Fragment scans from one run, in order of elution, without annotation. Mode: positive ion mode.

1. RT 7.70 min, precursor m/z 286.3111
very strong (> 60 %) | 286.3126
medium (5–25 %) | 284.2935, 150.1289, 203.1804, 130.0920, 151.1137, 264.1301, 201.1771, 144.0344, 279.1028, 95.0855, 261.9594, 273.1496, 163.1508, 206.9716, 284.1860, 147.0831, 269.2275, 235.9035, 103.0781
weak (≤ 5 %) | 226.1678, 141.1605, 261.8886

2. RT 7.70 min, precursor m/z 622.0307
very strong (> 60 %) | 622.0295
medium (5–25 %) | 540.0051, 619.3752, 476.0013, 619.3366, 619.4688, 287.9457, 589.4803
weak (≤ 5 %) | 523.3113, 331.9450, 349.9599, 511.4175, 478.3428, 202.9946, 289.9471, 620.3744, 185.9548, 223.9304, 246.9208, 274.9248, 175.1475, 391.8918, 398.2804, 598.9401, 333.9510, 354.9018, 88.9409, 478.0064

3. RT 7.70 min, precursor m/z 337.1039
very strong (> 60 %) | 337.1059
medium (5–25 %) | 331.2158, 314.1147, 100.0768, 96.0927, 140.9924, 335.3532, 239.0619, 135.9752, 228.0889, 310.9940
weak (≤ 5 %) | 247.7541

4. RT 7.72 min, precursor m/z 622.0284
very strong (> 60 %) | 622.0312
medium (5–25 %) | 619.3598, 117.0907, 476.0103, 620.3616, 477.9990, 558.0091, 351.9779, 410.7491, 540.0066, 613.3746, 531.3343, 323.2347, 184.0871, 183.9547, 521.6915, 526.8145, 551.2331, 476.3207, 339.1322, 585.1132, 167.0562, 410.2759, 475.7871, 477.3034, 566.6548, 577.5276, 185.9509

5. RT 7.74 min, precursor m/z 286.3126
very strong (> 60 %) | 286.3139
medium (5–25 %) | 203.1818, 265.8984, 85.1009, 175.1472, 256.8926, 184.9571, 261.8914, 267.3078, 284.2934, 105.0721, 238.8755, 258.0507, 267.2810

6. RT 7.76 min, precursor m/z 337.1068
very strong (> 60 %) | 337.1088
medium (5–25 %) | 95.0914, 335.2979, 311.2062, 159.1150, 135.1204, 207.2138, 293.2696, 319.2185, 242.0951, 274.0239, 290.2870, 81.0630, 111.1161, 207.0171, 151.1108, 335.2508, 209.0851

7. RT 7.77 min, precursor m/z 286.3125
very strong (> 60 %) | 286.3163
medium (5–25 %) | 261.8990, 268.2752, 244.2615, 256.9004, 157.1031, 247.8786, 265.0259, 155.1251, 279.9090, 168.9536, 200.1441, 235.8934, 242.2960
weak (≤ 5 %) | 243.1985

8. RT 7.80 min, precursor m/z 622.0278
very strong (> 60 %) | 622.0312
medium (5–25 %) | 413.9803, 540.0028, 619.3459, 269.9367, 329.9646, 477.9881, 289.9447, 477.3188
weak (≤ 5 %) | 287.9442, 310.9630, 351.9629, 184.0746, 529.1469, 282.0519, 252.9353, 434.0008, 130.1058, 224.1138, 227.9253, 444.3283, 606.0719, 200.9822, 560.9626, 306.0475, 330.0234, 568.7243, 331.9471

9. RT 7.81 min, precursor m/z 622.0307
very strong (> 60 %) | 622.0332
medium (5–25 %) | 619.3746, 540.0019, 291.9386, 300.0335, 386.9661, 579.2047, 477.9876, 176.0720, 393.9679
weak (≤ 5 %) | 451.3026, 458.9841, 605.1688, 167.0462, 360.2542, 579.7097, 243.9412, 288.9304, 298.9399, 352.9553, 477.0065, 212.9137, 232.9156, 349.9697, 184.9705, 182.9553, 372.9602, 476.3111

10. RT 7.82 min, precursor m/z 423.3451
very strong (> 60 %) | 423.3452
medium (5–25 %) | 361.2056, 344.1887, 132.1074, 288.1909, 367.1933, 401.2842, 95.0659, 191.0138, 196.1384, 395.2671, 162.9519, 201.0015, 322.0062, 389.2500, 421.3152, 86.1004, 162.9726, 174.9520, 116.9709, 174.9779, 369.1929, 125.0007, 203.1735, 352.1044, 384.2226, 415.2672, 273.2115

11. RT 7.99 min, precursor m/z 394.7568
very strong (> 60 %) | 303.1812, 124.9994, 189.0069, 163.0165, 331.2187
strong (25–60 %) | 329.1596, 191.0023, 332.1861, 110.0670, 382.2606, 142.0074, 174.9915, 386.2532, 81.0692, 167.0408, 193.0373, 372.7482, 392.7754, 393.2198, 383.2664, 143.0701, 331.1637, 381.7487, 177.0070, 319.0460, 326.1565, 381.2831, 151.0041

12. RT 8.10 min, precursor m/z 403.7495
very strong (> 60 %) | 311.1898
strong (25–60 %) | 329.2018
medium (5–25 %) | 331.2115, 385.7516, 394.7657, 401.7673, 277.1234, 273.1948, 314.0551, 219.2082, 390.7369, 163.0190, 81.0695, 343.1934, 374.7441, 252.8750, 349.2341, 192.9571, 136.9365, 185.1170, 84.0874, 204.0809, 313.2068, 358.2104, 383.7560, 395.2789, 231.9498, 293.1779

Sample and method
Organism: Mus musculus
Acquired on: maXis
Treatment: poly I:C, Streptococcus
Material: fetal brain
Title: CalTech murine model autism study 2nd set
